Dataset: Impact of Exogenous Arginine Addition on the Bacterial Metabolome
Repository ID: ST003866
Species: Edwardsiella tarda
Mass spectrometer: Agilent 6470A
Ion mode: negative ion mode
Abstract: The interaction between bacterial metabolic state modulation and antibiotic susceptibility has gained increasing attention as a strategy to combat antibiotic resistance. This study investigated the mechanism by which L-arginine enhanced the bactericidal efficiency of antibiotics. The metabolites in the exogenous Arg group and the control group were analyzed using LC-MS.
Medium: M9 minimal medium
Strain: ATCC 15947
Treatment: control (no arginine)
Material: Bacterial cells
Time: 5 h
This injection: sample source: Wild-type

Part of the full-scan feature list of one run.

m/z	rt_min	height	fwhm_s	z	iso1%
207.050	1.88	6.5e5	13	-	-
236.929	1.88	1.7e6	32	-	-
237.930	1.89	6.8e5	30	-	-
245.125	1.92	8.5e5	9	-	-
178.993	1.95	8.3e5	7	-	-
224.999	1.95	7.3e5	11	-	-
217.951	1.95	6.4e5	7	-	-
243.968	1.96	5.5e6	5	1	9
188.948	1.96	5.2e6	8	1	3
171.946	1.96	3.7e6	8	-	-
218.982	1.96	3.0e6	10	1	6
123.945	1.96	3.0e6	96	-	-
146.982	1.96	3.0e6	8	-	-
283.929	1.96	2.7e6	9	1	8
213.888	1.96	2.6e6	10	-	-
232.975	1.96	2.3e6	4	-	-
223.917	1.96	2.1e6	8	-	-
263.008	1.96	2.1e6	5	-	-
229.952	1.96	1.9e6	8	-	-
259.871	1.96	1.9e6	7	-	-
178.919	1.96	1.7e6	7	-	-
228.942	1.96	1.5e6	8	1	9
203.013	1.96	1.3e6	5	-	-
229.972	1.96	1.3e6	5	-	-
350.874	1.96	1.2e6	10	-	-
234.975	1.96	1.1e6	5	-	-
144.958	1.96	1.1e6	8	-	-
227.972	1.96	9.4e5	5	1	20
187.977	1.96	9.2e5	5	-	-
343.980	1.96	8.7e5	4	-	-
422.895	1.96	8.1e5	5	-	-
225.914	1.96	7.8e5	10	-	-
204.993	1.96	7.7e5	10	-	-
377.897	1.96	7.2e5	5	-	-
420.915	1.96	7.1e5	4	1	28
278.980	1.96	6.7e5	5	-	-
367.942	1.96	6.5e5	8	-	-
267.944	1.96	6.5e5	6	-	-
215.886	1.97	1.5e6	11	-	-
301.934	1.97	1.1e6	12	-	-
148.979	1.97	9.2e5	8	-	-
273.900	1.97	6.4e5	8	-	-
135.030	1.99	1.5e6	6	-	-
299.955	2.02	1.2e6	9	-	-
243.062	2.02	7.9e5	7	-	-
113.023	2.04	4.3e6	9	1	6
111.008	2.04	2.2e6	9	1	7
112.015	2.04	1.5e6	7	-	-
191.019	2.09	3.5e6	7	1	7
289.936	2.09	7.8e5	9	-	-
112.987	2.11	3.0e6	7	-	-
144.922	2.20	5.8e6	196	-	-
244.962	2.20	1.1e6	8	-	-
217.930	2.20	7.3e5	7	-	-
279.059	2.21	3.8e6	5	1	11
132.922	2.21	2.6e6	211	-	-
265.048	2.21	2.5e6	8	1	13
195.810	2.21	2.1e6	27	-	-
322.939	2.21	1.7e6	8	1	10
257.993	2.21	1.6e6	8	-	-
267.953	2.21	1.2e6	8	-	-
298.905	2.21	1.0e6	7	-	-
268.963	2.21	9.5e5	7	-	-
273.966	2.21	8.5e5	8	-	-
300.902	2.21	7.1e5	7	-	-
288.876	2.22	4.4e6	6	1	4
227.960	2.22	3.6e6	7	-	-
197.807	2.22	2.4e6	157	-	-
185.993	2.22	2.2e6	8	-	-
257.819	2.22	1.9e6	26	-	-
309.989	2.22	1.6e6	5	-	-
257.077	2.22	1.3e6	5	-	-
340.944	2.22	1.2e6	8	-	-
246.934	2.22	1.2e6	5	-	-
292.870	2.22	1.1e6	6	-	-
256.963	2.22	1.1e6	7	-	-
389.884	2.22	1.1e6	8	-	-
262.928	2.22	9.3e5	8	-	-
264.010	2.22	8.9e5	8	-	-
187.990	2.22	7.8e5	8	-	-
229.960	2.22	7.0e5	7	-	-
199.804	2.23	1.2e6	158	-	-
153.867	2.24	9.4e5	164	-	-
100.932	2.26	2.2e6	198	-	-
285.120	2.26	7.3e5	7	-	-
173.925	2.28	3.8e6	167	-	-
128.037	2.28	3.4e6	10	-	-
112.986	2.31	1.7e6	4	-	-
233.104	2.33	6.6e5	8	-	-
163.896	2.39	2.7e6	166	-	-
229.874	2.40	8.7e5	166	-	-
227.894	2.42	1.6e6	167	-	-
199.898	2.42	9.4e5	163	-	-
189.869	2.42	7.5e5	158	-	-
225.897	2.43	4.8e6	167	-	-
356.830	2.44	8.1e5	152	-	-
197.902	2.46	2.5e6	163	-	-
140.985	2.49	9.6e5	209	-	-
180.066	2.54	3.8e6	8	1	9
248.053	2.54	1.2e6	8	-	-
